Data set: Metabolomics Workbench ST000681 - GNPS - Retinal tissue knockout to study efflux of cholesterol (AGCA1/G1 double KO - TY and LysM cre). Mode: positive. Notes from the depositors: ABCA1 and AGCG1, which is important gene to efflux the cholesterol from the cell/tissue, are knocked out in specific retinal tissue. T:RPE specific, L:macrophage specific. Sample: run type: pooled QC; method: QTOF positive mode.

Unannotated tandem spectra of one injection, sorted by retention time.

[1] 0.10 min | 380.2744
102.1274 39
149.0224 17
174.9889 5
205.0849 6
233.0304 6
279.1528 5
301.1421 100
309.2263 31
310.2299 10
313.1357 6
327.0781 26

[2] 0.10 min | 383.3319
59.0630 5
133.0926 5
149.0223 5
195.1200 7
233.0297 5
251.0427 11
279.1628 5
301.1400 96
301.1601 16
309.2289 32
313.1593 7
313.2228 5
326.2372 6
327.0765 23
327.2583 9
380.2672 16
383.3326 100

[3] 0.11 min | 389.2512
233.0376 5
251.0452 7
301.1412 61
309.2284 18
327.0816 8
327.1782 4
380.2260 4
383.2418 5
383.2738 7
383.3311 100
389.2527 29

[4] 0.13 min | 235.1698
57.0725 18
59.0502 6
101.0579 8
123.0428 5
159.0920 8
179.0460 12
179.1037 28
218.1097 13
221.1001 7
221.1630 7
235.1668 100

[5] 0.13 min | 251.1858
59.0516 53
59.0621 11
117.0881 11
117.1016 5
121.0294 11
149.0216 39
149.0530 7
156.0733 5
160.0914 5
175.1262 6
179.1037 29
235.0938 4
235.1662 100

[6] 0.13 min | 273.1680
59.0613 12
137.0877 4
142.0885 4
149.0263 21
149.0590 9
175.1319 4
179.1049 18
235.1690 64
251.0453 5
251.1225 4
251.1668 10
251.1849 12
251.2053 4
256.2620 5
273.1668 100

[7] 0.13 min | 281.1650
121.0297 6
122.0296 5
123.0347 6
149.0229 64
150.0258 66
151.0271 100
179.1069 6
205.1170 7
206.0895 5
207.0884 9
235.1700 23
251.1931 6
273.1679 71

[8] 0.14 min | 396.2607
59.0521 26
101.0597 71
149.0215 25
151.0271 42
159.0718 20
173.1119 19
175.1335 48
203.1305 27
217.1357 27
219.0617 22
231.1684 31
235.1678 46
273.1664 79
275.1857 13
279.0956 48
309.2224 20
337.2239 99
351.2357 23
354.2450 58
365.2432 27
366.1536 19
366.2122 15
366.2396 41
366.2659 96
382.2355 24
382.2825 97
382.3333 16
396.2588 100

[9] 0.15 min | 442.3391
59.0520 42
117.0890 6
175.1342 22
203.1271 11
231.1586 13
233.1740 17
235.1649 7
273.1581 5
273.1726 8
309.2338 7
337.2223 9
347.2409 8
365.2201 8
366.2619 26
367.2658 7
379.2252 5
382.2443 14
382.2613 7
395.2638 37
395.2866 5
396.2574 29
405.2815 12
412.2271 9
412.2891 50
425.2942 9
425.3129 29
440.2975 100
442.3413 48

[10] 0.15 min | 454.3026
101.0605 17
173.1160 15
175.1297 47
203.1329 14
233.1780 30
289.1960 11
291.2162 18
309.2289 16
337.2312 13
351.2236 10
354.2497 15
366.2653 18
382.2472 10
382.2879 13
395.2495 12
395.2706 31
396.2372 13
396.2606 39
396.3001 11
412.2878 93
425.3093 100
425.3288 35
440.2815 53
440.3180 89
442.2765 13
442.3327 84
442.3487 47
442.3751 20

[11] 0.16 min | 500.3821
59.0502 24
117.0919 16
175.1340 53
233.1768 49
291.2169 9
337.2239 16
382.2487 18
395.2601 52
396.2613 37
405.2992 14
412.2715 11
412.2965 23
423.2690 14
425.3150 100
440.2936 83
440.3352 14
442.2830 13
442.3379 66
453.2985 61
454.2709 10
454.3015 55
454.3401 11
470.2545 22
470.3274 94
470.3567 40
483.3385 17
483.3622 37
500.3845 63

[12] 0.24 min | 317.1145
59.0635 7
98.9747 5
128.9564 5
149.0216 4
169.0450 9
173.1156 4
181.1114 4
208.9718 4
214.9585 4
224.1099 5
224.1377 6
227.0892 10
231.1575 50
232.9620 8
249.1363 8
249.1697 43
256.9583 7
266.1253 5
266.1726 93
266.2333 13
274.9746 42
275.1581 4
292.9871 68
299.1681 4
300.2575 5
317.1160 100

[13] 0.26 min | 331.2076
59.0594 23
91.0509 40
92.0531 25
98.9794 10
149.0151 100
150.0185 89
174.9746 5
176.9795 6
205.0747 20
206.0759 38
240.0506 17
314.1317 54

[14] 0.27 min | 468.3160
133.0842 7
149.0239 8
150.0257 6
206.0892 4
283.1736 23
314.1479 10
331.0164 5
331.1624 4
331.2083 100
468.3167 65

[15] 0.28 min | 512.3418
101.0586 7
133.0855 9
159.0651 3
175.1320 4
177.1131 6
203.1275 4
217.1418 6
221.1398 3
239.1497 3
283.1743 21
327.2008 25
331.2109 37
451.3640 6
468.2722 11
468.3203 68
468.3830 40
495.3207 5
495.3813 6
512.3417 100

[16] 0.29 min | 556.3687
133.0858 9
177.1103 7
203.1266 5
283.1717 6
327.2008 20
331.2093 10
371.2285 15
468.2730 5
468.3184 23
468.3728 20
495.3817 5
512.3464 100
512.4141 49
556.3752 66

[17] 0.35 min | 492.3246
190.0646 9
194.0993 6
206.0832 8
207.0899 37
215.1788 5
235.0951 38
245.1507 6
251.0512 8
291.1506 39
306.1673 17
307.1063 10
321.2607 10
339.2686 12
352.0410 50
352.2398 11
363.1714 33
408.2386 8
414.2979 100
418.2247 22
419.2279 18
419.2516 8
432.3128 31
436.2395 37
450.2339 5
450.2774 5
450.3214 27
475.2990 41
492.3234 9

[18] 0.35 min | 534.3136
133.0861 10
206.0815 11
207.0898 24
235.0966 30
251.0444 15
291.1513 39
306.1685 24
307.1064 24
321.2535 13
339.2697 21
352.0375 24
352.0577 10
352.1751 16
363.1760 62
408.2313 10
414.3004 90
419.2350 35
432.3066 34
436.2221 17
436.2413 16
450.3100 23
450.3289 11
475.2956 63
492.1657 11
492.2307 15
492.3456 15
517.2903 39
534.3160 100

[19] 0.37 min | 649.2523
231.1086 4
255.1130 6
283.1060 5
299.1381 33
301.1215 17
315.1323 8
331.1257 5
333.1432 17
427.1500 5
429.1652 5
513.2109 7
531.2283 5
547.2171 4
597.2379 13
615.2491 34
631.2402 37
631.3117 50
633.2563 100
633.3386 10
633.3871 7
633.4600 5
649.2607 75

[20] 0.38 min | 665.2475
255.1125 4
299.1398 17
301.1210 8
315.0969 9
315.1325 20
333.1075 8
341.1157 4
427.1481 4
429.1644 5
443.1478 10
513.2119 7
529.2018 13
530.1941 5
587.2080 8
615.2482 14
629.2200 5
631.2151 8
631.2537 15
631.3137 20
632.2263 5
633.2574 44
633.4021 5
647.2365 20
649.1805 7
649.2521 60
649.3129 37
649.4329 24
665.2503 100

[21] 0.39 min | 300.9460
136.9395 88
138.0660 20
195.0875 100
202.9669 5
218.9427 36
241.0086 5
255.1131 5
300.9465 23

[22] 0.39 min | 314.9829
150.9760 22
195.0864 8
218.9419 9
300.9454 6
301.1414 100
314.9835 6

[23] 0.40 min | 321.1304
150.9765 15
195.0872 5
218.9416 6
233.0537 4
235.0326 4
300.9448 6
301.1419 91
314.9860 8
315.0987 10
315.1334 18
315.1792 11
321.1299 100

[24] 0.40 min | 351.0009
104.9917 11
150.9763 4
186.9944 34
218.9424 5
268.9995 43
300.9462 5
301.1411 45
314.9866 6
315.0966 5
315.1324 11
315.1797 8
321.1306 100

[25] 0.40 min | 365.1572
186.9955 10
218.9406 1
267.0993 2
268.9985 15
269.0747 1
269.1164 1
283.0332 2
283.0751 4
283.1131 1
291.0381 2
301.1399 12
315.1060 1
315.1311 2
315.1755 2
321.1310 23
351.0016 3
351.0988 22
351.1748 6
365.1570 100

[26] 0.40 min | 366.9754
120.9660 5
186.9946 8
202.9686 23
268.9981 14
284.9714 39
301.1414 6
321.1320 12
351.0991 13
365.1043 5
365.1583 100
366.9762 10

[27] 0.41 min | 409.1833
186.9935 2
202.9688 6
268.9974 3
284.9699 14
301.1451 1
321.1318 2
327.1147 1
351.1029 3
351.1737 1
365.1558 22
366.9779 3
367.1152 1
367.1594 8
367.2060 1
367.2429 1
409.1832 100

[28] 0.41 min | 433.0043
186.9932 4
268.9981 7
284.9717 7
365.1571 12
367.1559 6
409.1844 100

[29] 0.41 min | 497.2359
218.9440 4
409.1791 20
433.2173 4
453.2105 84
497.2361 100

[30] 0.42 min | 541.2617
409.1861 9
453.2111 44
497.2376 100
541.2632 94

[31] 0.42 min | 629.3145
351.1003 6
453.2075 11
497.2311 32
541.2629 60
585.1746 11
585.2865 100
629.3114 44

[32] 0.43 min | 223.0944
121.0260 10
136.0747 15
139.0352 5
149.0219 86
150.0909 4
151.0983 14
163.0690 5
167.0369 4
181.0865 66
214.0956 5
214.1413 100
223.0965 23

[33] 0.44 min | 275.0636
59.0626 13
132.0890 13
147.1218 7
149.0255 9
160.0831 28
169.0660 8
170.0741 7
181.0856 18
185.0951 28
209.1152 36
209.1362 7
214.1413 28
221.1923 8
223.0953 8
231.1006 33
231.1392 7
249.1903 9
251.0662 16
251.1268 62
251.1619 12
251.1814 18
258.0593 11
258.0727 9
267.0667 7
267.1086 99
267.1565 74
267.1999 12
275.0666 100

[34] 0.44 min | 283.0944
119.0493 9
132.0923 7
134.0608 9
142.0735 8
145.0610 11
154.1124 6
160.0827 20
170.0760 7
181.0851 6
185.0957 18
193.0887 8
209.1183 29
214.1535 10
223.1281 8
230.0777 8
231.1040 13
251.0919 7
251.1258 49
251.1647 8
251.1855 10
258.0568 7
267.1065 84
267.1542 53
267.1912 11
275.0645 100
275.1219 62
275.1771 10
283.0953 97

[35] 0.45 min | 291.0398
142.0823 8
151.0680 10
160.0852 9
167.0904 16
185.1017 9
202.9682 19
243.1097 14
251.0876 9
251.1269 19
251.1746 11
267.0980 20
267.1331 17
267.1559 25
267.1887 9
275.0592 11
275.0868 30
275.1239 29
283.0959 51
283.1234 40
283.1457 51
283.2233 9
284.9706 25
285.0699 14
285.1144 100
285.1479 16
285.1639 13
285.2280 9
291.0442 42

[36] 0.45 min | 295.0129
59.0631 25
139.0043 7
157.0491 81
158.0513 10
161.0961 19
203.0887 34
206.0971 22
213.0779 8
221.1206 17
234.0929 36
235.0913 12
267.1136 9
267.2172 9
275.0621 10
275.1332 7
276.1044 100
277.1203 54
277.2076 8
277.2252 9
283.0928 7
283.1494 13
285.0781 10
285.1036 13
285.1248 17
285.1547 8
291.0861 7
291.1329 20
295.0131 52

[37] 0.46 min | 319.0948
59.0626 3
121.0282 3
138.9933 4
157.0484 6
203.0937 7
221.1180 3
233.0336 7
234.0893 6
235.0966 4
249.1272 2
275.1762 2
276.1019 14
277.1035 5
277.1259 7
277.1743 3
283.1297 2
285.1084 3
291.0404 3
291.1269 4
294.1129 34
294.1903 3
295.0116 11
295.0649 2
295.1201 19
295.1505 10
295.1794 2
295.1940 3
319.0953 100

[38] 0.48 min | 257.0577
59.0505 18
115.0529 18
123.0765 13
131.0833 36
144.0535 17
149.0562 13
159.0776 45
163.0757 37
164.0768 100
173.1283 30
193.1624 14
194.0944 20
195.0999 13
211.0975 12
211.1294 17
211.1441 24
227.0716 12
227.1326 14
227.1535 14
237.1028 27
237.1862 15
239.0999 18
240.1313 35
255.1005 21
255.1163 13
255.1568 38
255.1939 13
257.0552 20

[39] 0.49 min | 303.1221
59.0619 19
130.9411 9
135.0804 17
164.0757 25
165.0796 9
169.0450 9
173.1280 17
187.0038 24
211.1398 12
213.1068 9
227.1621 13
237.1493 13
239.1106 10
240.1406 19
255.1117 13
255.1536 20
257.1019 10
257.1353 14
263.1973 9
268.1989 12
281.1880 9
282.1368 12
286.1682 9
286.2110 28
299.0962 9
299.1160 55
299.1402 100
299.1896 14

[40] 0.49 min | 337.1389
59.0628 96
153.0545 6
164.0798 5
179.0956 5
181.0464 4
209.1158 35
237.1096 18
239.1515 7
251.0850 4
251.1138 5
255.1197 5
255.1471 7
269.1234 5
286.2088 7
293.1690 4
293.2099 6
294.2005 9
299.1224 26
299.1676 4
303.1182 100
303.1621 13
311.1378 32
311.1890 39
311.2171 10
311.2568 4

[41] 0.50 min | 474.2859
59.0624 18
88.1123 18
387.1805 19
445.2336 100

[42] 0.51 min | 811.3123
425.1355 100
445.2327 15
474.2725 20
811.3121 10

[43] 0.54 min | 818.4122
119.0848 9
281.1372 5
387.1803 28
404.2068 22
415.2116 100
432.2385 69
437.1944 74
818.4131 26

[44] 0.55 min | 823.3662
387.1797 14
404.2061 5
409.1626 24
415.2131 52
432.2392 21
437.1942 100
818.4145 12
823.3674 33

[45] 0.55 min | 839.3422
409.1642 16
415.2125 9
425.1364 30
437.1951 63
453.1684 100
823.3710 19
839.3453 20

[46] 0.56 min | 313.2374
91.0552 70
121.0274 10
139.0407 12
140.0051 12
149.0221 100
149.0950 10
150.0188 7
153.1266 9
158.0132 27
163.1158 9
163.1437 15
165.1246 12
176.0166 10
179.0820 10
179.0908 6
181.0836 49
195.0119 16
198.9885 6
205.0870 20
205.1698 5
223.0929 8
223.1741 5
231.1418 6
241.1114 7
241.1443 6
241.1728 25
277.2149 8
295.2332 14

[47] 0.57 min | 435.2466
119.0857 50
120.0888 48
121.0923 14
135.0787 23
136.0836 18
137.0857 8
283.1436 5
284.1428 6
301.1401 4
342.2654 14
409.1620 100
418.2223 94
435.2473 17

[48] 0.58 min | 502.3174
88.1132 44
453.1685 4
473.2670 62
502.3174 100

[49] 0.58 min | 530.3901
473.2651 21
502.3169 100
516.3315 57
530.3923 7

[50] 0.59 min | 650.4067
219.1740 28
299.1387 100
415.2126 8
473.2672 6
502.3152 32
516.3307 17
530.3910 5
585.2689 29
650.4034 38

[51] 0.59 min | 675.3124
219.1736 74
299.1385 100
415.2121 18
432.2394 4
437.1929 36
473.2615 8
502.3134 40
516.3323 25
530.3984 4
585.2686 38
650.4080 78
